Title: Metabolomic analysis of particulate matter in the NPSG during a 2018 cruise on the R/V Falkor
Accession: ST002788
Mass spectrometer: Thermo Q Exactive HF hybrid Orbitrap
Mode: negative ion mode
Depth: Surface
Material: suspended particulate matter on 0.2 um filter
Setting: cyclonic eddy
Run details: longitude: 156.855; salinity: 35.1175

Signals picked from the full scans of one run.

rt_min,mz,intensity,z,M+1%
0.09,96.008,6.8e5,-,-
0.09,85.028,6.7e5,-,-
0.09,99.925,6.2e5,-,-
0.09,74.024,6.2e5,-,-
0.09,100.039,3.9e5,-,-
0.09,84.990,3.8e5,-,-
0.09,75.008,3.5e5,-,-
0.09,169.051,2.2e5,-,-
0.12,128.032,4.8e5,-,-
0.12,436.835,2.2e5,-,-
0.14,134.972,2.3e5,-,-
0.14,61.026,2.1e5,-,-
0.15,60.869,5.1e5,-,-
0.15,227.415,2.2e5,-,-
0.15,96.969,8.4e4,-,-
0.19,303.146,1.4e5,-,-
0.19,119.034,8.7e4,-,-
0.20,194.905,2.5e5,-,-
0.20,61.036,1.9e5,-,-
0.22,227.092,8.8e4,-,-
0.23,118.040,5.9e5,-,-
0.23,120.056,5.9e5,-,-
0.23,105.045,5.5e5,-,-
0.23,130.040,4.4e5,-,-
0.23,133.051,3.0e5,-,-
0.23,147.067,2.7e5,-,-
0.23,122.035,2.0e5,-,-
0.23,198.078,2.0e5,-,-
0.23,95.985,1.4e5,-,-
0.23,199.134,1.4e5,-,-
0.23,60.974,1.3e5,-,-
0.23,191.093,1.3e5,-,-
0.23,121.040,1.2e5,-,-
0.23,133.040,1.2e5,-,-
0.25,409.868,2.6e5,-,-
0.25,315.146,1.4e5,-,-
0.25,199.097,1.1e5,-,-
0.26,186.078,1.8e5,-,-
0.28,286.923,1.6e5,-,-
0.28,156.942,1.1e5,-,-
0.28,157.086,1.0e5,-,-
0.29,311.881,1.1e5,-,-
0.31,293.176,1.6e5,-,-
0.31,125.035,1.2e5,-,-
0.31,151.039,8.7e4,-,-
0.32,200.173,9.2e4,-,-
0.34,114.935,4.7e5,-,-
0.34,110.035,2.0e5,-,-
0.34,99.019,1.7e5,-,-
0.34,103.039,1.5e5,-,-
0.34,96.008,1.1e5,-,-
0.35,124.001,2.8e5,-,-
0.35,418.866,2.2e5,-,-
0.35,60.957,1.8e5,-,-
0.35,418.840,1.3e5,-,-
0.35,287.114,7.8e4,-,-
0.37,215.165,1.3e5,-,-
0.38,185.976,1.9e5,-,-
0.40,60.870,6.0e5,-,-
0.40,139.975,1.7e5,-,-
0.40,233.103,1.4e5,-,-
0.40,172.957,9.8e4,-,-
0.41,114.935,4.0e5,-,-
0.41,283.907,1.7e5,-,-
0.41,61.004,1.4e5,-,-
0.41,222.915,1.2e5,-,-
0.43,250.921,2.3e5,-,-
0.43,375.203,1.3e5,-,-
0.43,295.405,1.2e5,-,-
0.45,201.113,1.9e5,-,-
0.45,227.408,1.8e5,-,-
0.45,587.799,1.2e5,-,-
0.46,135.970,3.1e5,-,-
0.46,157.086,1.2e5,-,-
0.46,526.829,1.1e5,-,-
0.49,61.027,3.2e5,-,-
0.49,462.850,1.0e5,-,-
0.51,169.086,1.3e5,-,-
0.51,273.099,1.2e5,-,-
0.51,326.852,9.6e4,-,-
0.52,312.902,2.9e5,-,-
0.52,257.103,1.6e5,-,-
0.52,257.140,1.3e5,-,-
0.54,114.019,1.5e5,-,-
0.54,391.198,1.2e5,-,-
0.54,229.144,1.1e5,-,-
0.55,61.017,5.0e5,-,-
0.55,60.974,1.9e5,-,-
0.55,243.087,8.7e4,-,-
0.57,61.004,1.7e5,-,-
0.57,166.050,7.6e4,-,-
0.58,224.906,1.4e5,-,-
0.60,144.056,1.4e5,-,-
0.60,172.957,1.3e5,-,-
0.61,840.700,1.2e5,-,-
0.63,60.870,6.3e5,-,-
0.63,189.113,1.2e5,-,-
0.63,200.173,1.2e5,-,-
0.63,181.958,8.8e4,-,-
0.63,191.092,6.9e4,-,-
0.64,114.935,4.4e5,-,-
0.64,227.403,2.2e5,-,-
0.66,65.013,4.3e5,-,-
0.66,66.009,2.6e5,-,-
0.66,182.955,1.7e5,-,-
0.66,229.108,1.5e5,-,-
0.66,124.051,1.4e5,-,-
0.66,97.040,1.1e5,-,-
0.67,61.027,2.8e5,-,-
0.67,352.895,2.1e5,-,-
0.67,389.872,1.9e5,-,-
0.67,83.049,1.3e5,-,-
0.69,336.328,1.3e5,-,-
0.69,60.979,1.2e5,-,-
0.70,157.086,1.1e5,-,-
0.72,60.870,4.8e5,-,-
0.72,227.398,2.0e5,-,-
0.73,111.019,1.3e5,-,-
0.73,307.140,1.2e5,-,-
0.75,114.935,4.5e5,-,-
0.75,172.957,1.3e5,-,-
0.75,685.776,1.1e5,-,-
0.76,199.134,9.9e4,-,-
0.79,130.040,6.1e5,-,-
0.79,105.045,5.9e5,-,-
0.79,120.056,5.4e5,-,-
0.79,131.035,5.0e5,-,-
0.79,171.067,4.9e5,-,-
0.79,118.040,4.9e5,-,-
0.79,134.035,4.2e5,-,-
0.79,133.051,3.7e5,-,-
0.79,147.067,3.1e5,-,-
0.79,173.082,2.2e5,-,-
0.79,187.061,1.4e5,-,-
0.79,117.055,9.0e4,-,-
0.81,169.086,1.1e5,-,-
0.82,293.176,1.1e5,-,-
0.82,168.004,1.1e5,-,-
0.85,60.967,6.2e5,-,-
0.85,103.039,1.2e5,-,-
0.85,213.073,1.1e5,-,-
0.87,60.957,2.9e5,-,-
0.87,275.150,1.2e5,-,-
0.88,61.009,1.7e5,-,-
0.90,60.870,6.3e5,-,-
0.90,378.874,1.2e5,-,-
0.90,287.114,1.0e5,-,-
0.90,312.876,1.0e5,-,-
0.91,101.023,1.5e5,-,-
0.91,125.060,9.4e4,-,-
0.91,215.074,8.7e4,-,-
0.93,92.024,3.6e5,-,-
0.93,123.055,3.3e5,-,-
0.93,182.955,1.2e5,-,-
0.94,68.013,5.6e5,-,-
0.94,82.040,5.5e5,-,-
0.94,82.029,5.3e5,-,-
0.94,81.045,4.7e5,-,-
0.94,136.051,4.3e5,-,-
0.94,150.066,4.0e5,-,-
0.94,121.051,4.0e5,-,-
0.94,105.045,4.0e5,-,-
0.94,148.051,3.7e5,-,-
0.94,130.040,3.4e5,-,-
0.94,111.055,3.3e5,-,-
0.94,124.051,3.0e5,-,-
0.94,107.024,2.8e5,-,-
0.94,95.024,2.6e5,-,-
0.94,163.062,2.6e5,-,-
0.94,114.019,2.3e5,-,-
0.94,138.066,2.1e5,-,-
0.94,99.019,1.7e5,-,-
0.94,133.051,1.5e5,-,-
0.94,61.037,1.3e5,-,-
0.94,189.113,9.9e4,-,-
0.96,181.958,1.2e5,-,-
0.96,124.971,1.1e5,-,-
0.96,150.055,1.0e5,-,-
0.97,305.125,1.0e5,-,-
0.97,89.023,8.7e4,-,-
0.99,61.036,2.5e5,-,-
0.99,199.097,1.6e5,-,-
0.99,222.915,1.4e5,-,-
0.99,180.925,8.7e4,-,-
1.00,129.055,4.0e5,-,-
1.00,336.889,1.9e5,-,-
1.00,117.055,1.3e5,-,-
1.00,128.034,1.1e5,-,-
1.02,61.004,1.9e5,-,-
1.02,378.874,1.2e5,-,-
1.02,227.201,1.1e5,-,-
1.03,61.017,6.2e5,-,-
1.03,331.176,1.3e5,-,-
1.05,246.930,5.5e5,1,16
1.05,389.871,1.8e5,-,-
1.05,307.140,1.4e5,-,-
1.05,331.140,1.1e5,-,-
1.05,96.984,7.9e4,-,-
1.05,111.044,7.0e4,-,-
1.07,124.998,1.1e5,-,-
1.08,101.034,1.5e5,-,-
1.08,121.028,1.3e5,-,-
1.08,213.073,1.0e5,-,-
1.10,127.075,7.5e4,-,-
1.11,95.979,4.2e5,-,-
1.11,214.080,7.9e4,-,-
1.13,61.027,2.6e5,-,-
1.13,293.176,1.7e5,-,-
1.13,315.145,1.3e5,-,-
1.13,60.016,1.2e5,-,-
1.14,60.870,5.9e5,-,-
1.14,303.145,1.3e5,-,-
1.14,206.937,1.3e5,-,-
1.14,200.173,1.1e5,-,-
1.16,227.388,2.2e5,-,-
1.16,247.119,9.9e4,-,-
1.17,92.024,4.9e5,-,-
1.17,148.051,4.8e5,-,-
1.17,120.056,4.8e5,-,-
1.17,157.051,4.7e5,-,-
1.17,121.051,4.7e5,-,-
1.17,171.067,4.5e5,-,-
1.17,123.055,4.4e5,-,-
1.17,186.078,4.3e5,-,-
1.17,175.062,4.2e5,-,-
1.17,163.062,3.9e5,-,-
1.17,130.040,3.2e5,-,-
1.17,122.035,3.2e5,-,-
1.17,147.067,3.2e5,-,-
1.17,173.082,3.1e5,-,-
1.17,110.035,2.9e5,-,-
1.17,133.051,2.9e5,-,-
1.17,124.051,2.8e5,-,-
1.17,146.071,2.3e5,-,-
1.17,93.008,2.1e5,-,-
1.17,172.062,1.6e5,-,-
1.17,111.019,1.6e5,-,-
1.17,215.165,1.3e5,-,-
1.17,96.008,9.3e4,-,-
1.17,125.035,8.7e4,-,-
1.17,127.050,8.2e4,-,-
1.19,227.092,1.5e5,-,-
1.20,114.935,4.9e5,-,-
1.20,142.962,9.3e4,-,-
1.20,123.044,8.7e4,-,-
1.20,290.133,8.5e4,-,-
1.22,311.169,1.1e5,-,-
1.22,160.949,9.2e4,-,-
1.25,87.008,4.3e5,-,-
1.25,363.166,1.2e5,-,-
1.25,278.133,1.1e5,-,-
1.25,409.867,8.8e4,-,-
1.25,199.134,8.4e4,-,-
1.27,373.187,8.3e4,-,-
1.27,125.060,6.5e4,-,-
1.28,60.979,1.4e5,-,-
1.30,60.974,1.9e5,-,-
1.31,61.017,5.8e5,-,-
1.31,243.087,1.3e5,-,-
1.33,200.173,1.2e5,-,-
1.33,462.850,1.1e5,-,-
1.33,217.071,1.0e5,-,-
1.33,165.077,9.4e4,-,-
1.33,137.035,7.9e4,-,-
1.36,287.114,7.8e4,-,-
1.37,114.935,5.1e5,-,-
1.37,336.328,1.6e5,-,-
1.37,245.139,1.4e5,-,-
1.37,157.086,1.3e5,-,-
1.39,261.135,1.3e5,-,-
1.39,303.145,1.3e5,-,-
1.39,182.955,7.0e4,-,-
1.40,60.974,1.7e5,-,-
1.42,345.156,1.5e5,-,-
1.42,331.140,1.1e5,-,-
1.44,82.029,4.0e5,-,-
1.44,135.970,3.8e5,-,-
1.44,65.013,3.3e5,-,-
1.44,76.990,1.3e5,-,-
1.44,123.044,9.2e4,-,-
1.45,82.040,5.0e5,-,-
1.45,81.045,3.4e5,-,-
1.45,110.035,1.8e5,-,-
1.45,125.035,1.8e5,-,-
1.45,408.856,1.7e5,-,-
1.45,146.071,1.1e5,-,-
1.47,141.965,9.4e4,-,-
1.48,111.044,1.2e5,-,-
1.48,95.985,1.2e5,-,-
1.48,560.876,1.1e5,-,-
1.48,311.169,1.1e5,-,-
1.50,255.046,1.8e5,-,-
1.50,305.125,1.3e5,-,-
1.50,456.835,1.2e5,-,-
1.50,283.907,1.2e5,-,-
1.51,285.135,8.6e4,-,-
1.53,124.998,1.2e5,-,-
1.53,301.130,1.2e5,-,-
1.53,157.015,1.1e5,-,-
1.54,99.019,1.4e5,-,-
1.54,166.050,9.0e4,-,-
1.54,301.166,8.8e4,-,-
1.56,144.964,3.3e5,-,-
1.56,236.096,2.7e5,-,-
1.56,293.176,2.5e5,-,-
1.56,134.972,1.1e5,-,-
1.57,120.056,5.4e5,-,-
1.57,171.067,5.0e5,-,-
1.57,60.870,4.9e5,-,-
1.57,121.051,4.8e5,-,-
1.57,134.035,3.8e5,-,-
1.57,157.051,3.5e5,-,-
1.57,163.062,3.4e5,-,-
1.57,118.040,3.3e5,-,-
1.57,60.957,2.9e5,-,-
1.57,127.039,2.8e5,-,-
1.57,189.077,2.4e5,-,-
1.57,173.082,2.3e5,-,-
1.57,186.078,2.2e5,-,-
1.57,198.078,1.7e5,-,-
1.57,331.177,1.5e5,-,-
1.57,329.161,1.2e5,-,-
1.59,185.154,2.2e5,-,-
1.59,359.268,1.2e5,-,-
1.61,60.974,2.0e5,-,-
1.61,142.962,9.7e4,-,-
1.61,290.133,8.7e4,-,-
1.62,409.867,1.1e5,-,-
1.62,150.055,8.2e4,-,-
1.64,250.921,1.3e5,-,-
1.64,336.328,1.3e5,-,-
1.64,187.133,1.0e5,-,-
1.64,165.019,1.0e5,-,-
1.65,391.198,2.1e5,-,-
1.65,61.018,2.0e5,-,-
1.65,194.043,1.4e5,-,-
1.65,181.959,1.2e5,-,-
1.65,119.034,1.2e5,-,-
1.67,172.138,3.7e5,-,-
1.67,227.382,2.1e5,-,-
1.67,61.009,1.9e5,-,-
1.67,358.262,1.4e5,-,-
1.69,171.138,4.5e5,-,-
1.69,199.134,1.7e5,-,-
1.70,61.027,2.5e5,-,-
1.70,84.008,1.7e5,-,-
1.70,375.263,9.5e4,-,-
1.72,215.165,1.6e5,-,-
1.72,373.187,1.1e5,-,-
1.73,60.974,1.8e5,-,-
1.73,374.257,1.6e5,-,-
1.73,315.145,1.4e5,-,-
1.73,260.122,1.1e5,-,-
1.73,235.082,1.1e5,-,-
1.73,125.060,1.0e5,-,-
1.75,118.040,3.6e5,-,-
1.75,131.035,3.5e5,-,-
1.75,163.062,3.2e5,-,-
1.75,227.129,1.9e5,-,-
1.75,162.067,1.9e5,-,-
1.75,121.040,1.5e5,-,-
1.76,92.024,6.1e5,-,-
1.76,82.040,6.0e5,-,-
1.76,82.029,5.5e5,-,-
1.76,68.013,5.2e5,-,-
1.76,81.045,3.6e5,-,-
1.76,111.055,3.5e5,-,-
1.76,122.035,2.7e5,-,-
1.76,95.024,2.6e5,-,-
1.76,100.039,1.6e5,-,-
1.76,217.072,8.3e4,-,-
1.78,183.102,2.6e5,-,-
1.78,117.055,1.2e5,-,-
1.79,139.112,1.1e5,-,-
1.81,60.870,6.0e5,-,-
1.81,60.974,1.6e5,-,-
1.83,242.176,3.9e5,-,-
1.83,61.036,2.1e5,-,-
1.83,185.118,1.6e5,-,-
1.83,299.150,1.3e5,-,-
1.83,278.133,1.1e5,-,-
1.83,141.965,9.1e4,-,-
1.84,287.114,1.6e5,-,-
1.84,139.075,8.9e4,-,-
1.86,114.935,5.3e5,-,-
1.86,61.010,1.9e5,-,-
1.86,245.139,1.8e5,-,-
1.86,285.135,1.3e5,-,-
1.86,389.182,1.2e5,-,-
1.87,129.091,4.2e5,-,-
1.87,312.914,1.1e5,-,-
1.87,301.166,1.0e5,-,-
1.89,133.051,1.8e5,-,-
1.89,123.901,1.6e5,-,-
1.89,377.279,1.4e5,-,-
1.89,495.835,1.0e5,-,-
1.90,114.935,4.9e5,-,-
1.90,336.328,1.6e5,-,-
1.90,213.073,1.3e5,-,-
1.90,261.135,1.3e5,-,-
